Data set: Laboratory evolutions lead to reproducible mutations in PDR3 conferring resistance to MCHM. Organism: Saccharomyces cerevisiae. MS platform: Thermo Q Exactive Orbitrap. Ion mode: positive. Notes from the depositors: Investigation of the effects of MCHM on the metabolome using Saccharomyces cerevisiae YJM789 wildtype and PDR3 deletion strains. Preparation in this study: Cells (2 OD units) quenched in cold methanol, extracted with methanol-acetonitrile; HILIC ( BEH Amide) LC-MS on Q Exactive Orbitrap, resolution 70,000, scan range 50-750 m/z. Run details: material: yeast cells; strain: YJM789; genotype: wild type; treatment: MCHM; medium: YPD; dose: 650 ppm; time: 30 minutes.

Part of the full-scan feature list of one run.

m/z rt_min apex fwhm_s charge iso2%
218.081 2.68 4.8e5 4 - -
442.249 2.68 4.4e5 2 - -
245.169 2.68 4.3e5 11 - -
662.838 2.68 3.6e5 3 - -
276.192 2.68 3.4e5 5 - -
127.087 2.68 2.5e5 5 - -
370.706 2.68 2.1e5 5 - -
263.653 2.70 2.2e6 5 2 -
597.336 2.70 1.8e6 4 1 -
110.522 2.70 1.8e6 17 - -
419.213 2.70 1.6e6 2 - -
308.669 2.70 1.6e6 4 - -
202.629 2.70 1.5e6 6 - -
232.603 2.70 1.0e6 4 - -
223.142 2.70 1.0e6 5 - -
338.176 2.70 9.4e5 6 - -
526.299 2.70 6.1e5 3 - -
195.111 2.70 5.3e5 8 - -
265.140 2.70 4.7e5 6 - -
422.218 2.70 4.5e5 3 - -
303.653 2.70 4.3e5 4 - -
171.592 2.70 3.6e5 5 - -
216.632 2.70 3.1e5 11 - -
324.154 2.71 2.5e6 3 - -
342.177 2.71 2.1e6 3 - -
400.231 2.71 1.8e6 4 - -
123.582 2.71 1.8e6 4 - -
322.181 2.71 1.7e6 3 - -
193.624 2.71 1.5e6 5 - -
350.685 2.71 1.3e6 4 - -
236.150 2.71 1.3e6 10 - -
216.135 2.71 8.4e5 7 - -
220.113 2.71 8.0e5 2 - -
313.630 2.71 7.7e5 4 - -
259.153 2.71 5.9e5 6 - -
542.768 2.71 5.1e5 3 - -
202.624 2.71 4.5e5 6 - -
259.140 2.71 4.5e5 9 - -
324.682 2.71 4.1e5 3 - -
404.250 2.71 3.4e5 3 - -
244.148 2.71 3.0e5 4 - -
234.957 2.71 2.6e5 10 - -
243.109 2.73 2.9e6 4 - -
301.187 2.73 2.8e6 5 - -
129.066 2.73 1.8e6 3 - -
128.068 2.73 1.7e6 3 - -
229.130 2.73 1.5e6 4 - -
288.653 2.73 1.4e6 3 - -
181.108 2.73 1.2e6 9 - -
690.345 2.73 1.1e6 4 2 -
489.115 2.73 9.7e5 10 - -
440.238 2.73 9.0e5 3 - -
198.106 2.73 8.9e5 2 - -
196.095 2.73 8.1e5 4 - -
83.059 2.73 7.4e5 15 - -
245.137 2.73 7.3e5 12 - -
231.140 2.73 7.2e5 5 - -
465.730 2.73 6.6e5 5 - -
260.142 2.73 6.2e5 7 - -
224.642 2.73 5.9e5 6 - -
222.117 2.73 5.8e5 3 - -
229.622 2.73 4.0e5 4 - -
181.114 2.73 3.8e5 6 - -
82.053 2.73 3.5e5 5 - -
130.092 2.74 2.6e6 4 - -
308.177 2.74 2.4e6 4 - -
221.624 2.74 2.1e6 4 - -
400.219 2.74 1.9e6 3 - -
193.611 2.74 1.7e6 4 - -
270.120 2.74 1.6e6 3 - -
272.658 2.74 1.4e6 3 - -
252.145 2.74 1.3e6 6 - -
257.143 2.74 1.2e6 4 - -
229.142 2.74 9.8e5 5 - -
245.061 2.74 9.5e5 10 - -
634.320 2.74 9.3e5 3 - -
267.150 2.74 9.2e5 5 - -
336.190 2.74 7.0e5 4 - -
431.215 2.74 6.9e5 6 - -
273.648 2.74 6.5e5 6 - -
207.129 2.74 5.5e5 3 - -
399.219 2.74 3.5e5 4 - -
178.071 2.74 2.6e5 18 - -
414.222 2.75 2.0e6 4 2 -
231.632 2.75 1.8e6 6 2 -
570.300 2.75 1.6e6 4 - -
414.235 2.75 1.4e6 4 - -
215.127 2.75 1.4e6 5 - -
682.364 2.75 8.9e5 3 - -
287.663 2.75 8.5e5 4 - -
300.671 2.75 6.8e5 4 - -
598.800 2.75 6.0e5 4 2 -
173.608 2.77 1.8e6 4 - -
180.616 2.77 1.5e6 7 2 -
122.058 2.77 1.5e6 3 - -
157.109 2.77 1.2e6 5 - -
207.627 2.77 9.7e5 4 - -
136.062 2.77 8.7e5 6 - -
164.093 2.77 8.1e5 5 - -
275.148 2.77 7.5e5 5 - -
206.619 2.77 6.5e5 4 - -
179.608 2.77 5.5e5 8 - -
201.074 2.77 5.5e5 3 - -
664.117 2.77 5.2e5 12 - -
224.624 2.77 5.1e5 8 - -
360.224 2.77 4.4e5 6 - -
201.621 2.77 4.3e5 8 - -
217.634 2.77 3.5e5 3 - -
291.150 2.77 3.3e5 7 - -
89.108 2.77 3.0e5 3 - -
262.140 2.78 2.8e6 6 - -
102.055 2.78 2.7e6 5 - -
159.095 2.78 2.6e6 6 - -
528.770 2.78 2.3e6 4 2 -
129.576 2.78 2.2e6 4 - -
70.066 2.78 2.1e6 10 - -
117.076 2.78 1.9e6 3 - -
131.574 2.78 1.7e6 6 - -
428.200 2.78 1.6e6 3 - -
150.090 2.78 1.5e6 3 - -
544.273 2.78 1.3e6 6 - -
129.582 2.78 1.3e6 4 - -
174.100 2.78 1.2e6 4 - -
237.632 2.78 1.2e6 5 - -
411.217 2.78 1.1e6 6 - -
407.209 2.78 9.5e5 6 - -
437.207 2.78 9.1e5 4 2 -
279.648 2.78 7.7e5 3 - -
228.596 2.78 7.3e5 6 - -
358.683 2.78 6.4e5 6 - -
158.603 2.78 6.2e5 6 - -
564.279 2.78 6.2e5 6 - -
152.087 2.78 5.5e5 5 - -
448.236 2.78 5.4e5 4 - -
362.691 2.78 3.9e5 4 - -
584.292 2.78 3.9e5 3 - -
319.198 2.78 3.6e5 3 - -
171.077 2.78 3.4e5 6 - -
404.214 2.79 2.5e6 4 - -
143.106 2.79 2.3e6 5 - -
145.097 2.79 2.3e6 4 - -
115.579 2.79 2.1e6 4 - -
142.098 2.79 1.7e6 4 - -
103.073 2.79 1.4e6 3 - -
93.572 2.79 1.3e6 3 - -
233.138 2.79 1.2e6 4 - -
237.619 2.79 1.0e6 5 - -
114.085 2.79 9.8e5 4 - -
112.087 2.79 9.7e5 9 - -
309.166 2.79 9.7e5 9 - -
180.603 2.79 8.8e5 8 - -
125.086 2.79 8.6e5 3 - -
150.059 2.79 7.6e5 5 - -
181.594 2.79 7.5e5 3 - -
194.614 2.79 7.2e5 6 - -
610.293 2.79 7.2e5 3 - -
403.698 2.79 7.2e5 4 - -
160.103 2.79 6.4e5 6 - -
123.586 2.79 6.0e5 3 - -
440.219 2.79 5.1e5 4 - -
307.169 2.79 4.6e5 5 - -
173.092 2.79 3.8e5 9 - -
401.192 2.79 3.2e5 3 - -
131.090 2.79 3.0e5 5 - -
416.225 2.81 2.6e6 3 - -
394.692 2.81 2.4e6 4 2 -
147.588 2.81 2.3e6 5 - -
146.081 2.81 2.3e6 13 - -
480.226 2.81 2.2e6 4 2 -
172.090 2.81 1.6e6 4 - -
457.733 2.81 1.6e6 4 2 -
224.132 2.81 1.2e6 4 - -
398.166 2.81 1.2e6 3 - -
267.120 2.81 1.1e6 6 - -
201.609 2.81 1.1e6 4 - -
550.764 2.81 1.0e6 2 2 -
635.805 2.81 8.3e5 3 2 -
538.219 2.81 7.8e5 3 - -
245.125 2.81 7.6e5 3 - -
159.077 2.81 7.4e5 5 - -
505.750 2.81 6.7e5 3 - -
294.168 2.81 6.4e5 3 - -
301.661 2.81 6.4e5 4 - -
475.246 2.81 5.5e5 4 - -
189.124 2.81 5.2e5 12 - -
465.238 2.81 5.0e5 4 - -
202.119 2.81 4.7e5 4 - -
187.072 2.81 4.5e5 4 - -
111.056 2.81 2.3e5 15 - -
129.103 2.82 2.9e6 6 - -
332.562 2.82 1.7e6 16 2 -
336.669 2.82 1.7e6 5 2 -
188.613 2.82 1.6e6 5 - -
123.056 2.82 1.4e6 24 - -
194.601 2.82 1.4e6 4 - -
138.066 2.82 1.3e6 6 - -
393.211 2.82 1.2e6 4 - -
359.171 2.82 9.9e5 3 - -
563.773 2.82 9.8e5 4 - -
532.759 2.82 9.8e5 3 - -
171.082 2.82 8.4e5 5 - -
273.156 2.82 8.0e5 3 - -
428.730 2.82 7.9e5 4 - -
266.130 2.82 7.7e5 6 - -
295.630 2.82 7.5e5 3 - -
214.130 2.82 7.4e5 6 - -
203.103 2.82 7.3e5 4 - -
246.134 2.82 7.2e5 21 - -
534.260 2.82 7.0e5 3 - -
516.765 2.82 6.3e5 3 - -
334.678 2.82 5.9e5 3 - -
178.600 2.82 5.0e5 4 - -
257.197 2.82 3.5e5 3 - -
133.585 2.83 3.0e6 5 - -
356.691 2.83 2.8e6 4 2 -
305.182 2.83 2.4e6 4 - -
131.579 2.83 1.9e6 5 - -
158.087 2.83 1.8e6 4 - -
262.151 2.83 1.8e6 5 - -
187.606 2.83 1.6e6 4 - -
209.606 2.83 1.4e6 6 - -
352.664 2.83 1.4e6 4 - -
387.691 2.83 1.3e6 4 2 -
718.345 2.83 1.1e6 4 2 -
102.536 2.83 1.1e6 22 - -
186.124 2.83 1.0e6 5 - -
266.161 2.83 8.5e5 5 - -
231.122 2.83 8.4e5 4 - -
144.090 2.83 7.2e5 3 - -
166.600 2.83 7.0e5 8 - -
317.182 2.83 6.0e5 6 - -
363.693 2.83 5.9e5 4 - -
320.177 2.83 5.1e5 5 - -
357.674 2.83 4.1e5 3 - -
224.114 2.83 3.7e5 6 - -
196.101 2.83 3.4e5 6 - -
332.193 2.83 2.4e5 6 - -
160.085 2.85 3.1e6 4 - -
248.137 2.85 2.6e6 4 - -
521.763 2.85 2.2e6 4 2 -
439.728 2.85 2.2e6 4 2 -
549.776 2.85 2.1e6 4 2 -
253.117 2.85 1.4e6 5 - -
189.106 2.85 1.3e6 5 - -
289.162 2.85 9.6e5 6 - -
145.085 2.85 9.0e5 6 - -
319.162 2.85 8.5e5 5 - -
393.193 2.85 7.9e5 4 2 -
260.112 2.85 7.9e5 5 - -
274.127 2.85 5.6e5 4 - -
195.609 2.85 4.5e5 6 - -
317.146 2.85 4.3e5 3 - -
585.783 2.85 3.8e5 3 - -
405.211 2.85 3.8e5 4 - -
258.145 2.85 3.5e5 6 - -
301.649 2.86 3.0e6 4 2 -
343.677 2.86 2.7e6 4 2 -
195.603 2.86 1.3e6 7 - -
629.800 2.86 1.1e6 3 2 -
323.164 2.86 1.1e6 3 - -
586.270 2.86 9.9e5 5 2 -
415.206 2.86 9.5e5 3 - -
90.008 2.86 8.6e5 11 - -
175.108 2.86 8.0e5 7 - -
542.294 2.86 8.0e5 5 - -
99.014 2.86 7.7e5 5 - -
118.078 2.86 7.0e5 4 - -
246.109 2.86 6.3e5 5 - -
324.651 2.86 6.0e5 4 - -
215.619 2.86 5.3e5 10 - -
217.616 2.86 4.8e5 5 - -
628.306 2.86 4.1e5 4 - -
246.127 2.86 2.7e5 6 - -
261.156 2.87 2.7e6 4 - -
416.196 2.87 2.1e6 4 2 -
473.716 2.87 1.7e6 5 2 -
524.763 2.87 1.6e6 4 2 -
110.016 2.87 1.3e6 3 - -
262.123 2.87 1.1e6 3 - -
473.218 2.87 1.0e6 4 - -
561.763 2.87 9.5e5 5 2 -
448.215 2.87 9.4e5 4 - -
160.090 2.87 8.7e5 3 - -
574.284 2.87 8.7e5 3 - -
230.612 2.87 8.4e5 4 - -
450.713 2.87 5.6e5 5 - -
230.132 2.87 4.7e5 6 - -
131.583 2.87 4.1e5 3 - -
532.268 2.89 2.9e6 4 2 -
146.087 2.89 2.1e6 4 - -
201.603 2.89 1.2e6 4 - -
434.200 2.89 1.2e6 4 - -
380.683 2.89 1.1e6 4 - -
419.214 2.89 1.1e6 3 2 -
344.667 2.89 8.9e5 5 - -
420.208 2.89 8.8e5 4 - -
340.472 2.89 8.0e5 4 - -
280.638 2.89 7.7e5 6 - -
588.275 2.89 7.6e5 5 - -
168.100 2.89 6.6e5 4 - -
513.747 2.89 5.8e5 5 - -
223.124 2.89 5.5e5 8 - -
328.174 2.89 4.1e5 3 - -
369.662 2.89 3.9e5 4 - -
90.006 2.89 3.4e5 11 - -
173.596 2.89 3.1e5 5 - -
387.193 2.89 3.0e5 5 - -
203.601 2.89 2.7e5 7 - -
498.741 2.90 2.5e6 4 2 -
396.161 2.90 1.6e6 4 - -
437.699 2.90 1.5e6 5 2 -
527.880 2.90 1.5e6 3 3 -
110.017 2.90 1.4e6 4 - -
451.712 2.90 1.2e6 3 - -
396.412 2.90 1.2e6 4 - -
252.127 2.90 1.1e6 7 - -
291.167 2.90 7.1e5 4 - -
256.159 2.90 6.2e5 5 - -
523.723 2.90 5.5e5 5 2 -
421.723 2.90 4.7e5 5 - -
239.119 2.90 4.1e5 4 - -
182.977 2.90 2.8e5 5 - -
217.124 2.90 2.7e5 5 - -
369.693 2.91 2.1e6 5 2 -
464.231 2.91 1.9e6 4 2 -
266.628 2.91 1.8e6 4 - -
462.863 2.91 1.6e6 3 3 -
365.672 2.91 1.6e6 5 2 -
447.725 2.91 1.3e6 4 - -
347.399 2.91 1.2e6 4 - -
131.035 2.91 1.0e6 12 - -
347.650 2.91 8.3e5 4 - -
458.704 2.91 8.3e5 5 2 -
383.486 2.91 7.8e5 4 - -
339.648 2.91 6.9e5 3 - -
484.235 2.91 6.2e5 3 - -
182.982 2.91 5.0e5 4 - -
322.672 2.91 4.6e5 3 - -
358.172 2.91 3.4e5 3 - -
111.969 2.91 3.3e5 22 - -
237.127 2.91 3.1e5 10 - -
159.593 2.91 2.8e5 5 - -
529.741 2.91 2.3e5 5 - -
183.982 2.91 2.1e5 30 - -
131.975 2.91 2.1e5 19 - -
181.600 2.91 2.0e5 3 - -
589.794 2.93 3.0e6 4 2 -
110.519 2.93 2.8e6 16 - -
110.024 2.93 1.3e6 13 - -
88.510 2.93 1.3e6 23 - -
512.247 2.93 9.0e5 3 2 -
335.156 2.93 8.9e5 5 - -
188.595 2.93 8.2e5 9 - -
411.505 2.93 7.5e5 3 - -
345.165 2.93 6.6e5 3 - -
266.640 2.93 6.6e5 5 - -
349.172 2.93 6.6e5 5 - -
181.606 2.93 5.6e5 7 - -
308.881 2.93 5.5e5 3 - -
415.705 2.93 4.9e5 7 - -
161.092 2.93 4.2e5 4 - -
209.775 2.93 4.0e5 6 - -
175.592 2.93 3.6e5 5 - -
180.087 2.93 2.5e5 10 - -
181.993 2.93 1.5e5 7 - -
383.696 2.94 2.7e6 4 2 -
68.994 2.94 1.9e6 13 - -
327.142 2.94 1.9e6 3 - -
279.648 2.94 1.6e6 4 - -
109.525 2.94 1.2e6 11 - -
308.159 2.94 8.0e5 4 - -
635.805 2.94 7.9e5 2 - -
683.822 2.94 7.4e5 3 2 -
129.536 2.94 6.7e5 14 - -
536.749 2.94 6.1e5 3 - -
431.189 2.94 5.6e5 5 - -
205.017 2.94 5.3e5 14 - -
359.522 2.94 5.0e5 10 - -
314.159 2.94 4.5e5 4 - -
163.991 2.94 3.0e5 11 - -
465.713 2.94 2.8e5 5 - -
185.964 2.94 2.7e5 18 - -
174.598 2.94 2.6e5 3 - -
154.985 2.94 2.6e5 9 - -
197.021 2.94 2.4e5 22 - -
718.825 2.95 3.0e6 3 2 -
558.750 2.95 2.8e6 4 2 -
110.521 2.95 2.8e6 23 - -
378.188 2.95 2.3e6 3 2 -
329.164 2.95 2.0e6 4 - -
504.249 2.95 1.9e6 4 2 -
404.670 2.95 1.7e6 4 2 -
497.525 2.95 1.6e6 3 3 -
400.201 2.95 8.7e5 4 - -
373.396 2.95 8.6e5 3 - -
373.646 2.95 8.0e5 3 - -
316.156 2.95 5.6e5 4 - -
390.809 2.95 5.6e5 3 - -
275.974 2.95 5.2e5 22 - -
657.319 2.95 5.0e5 3 - -
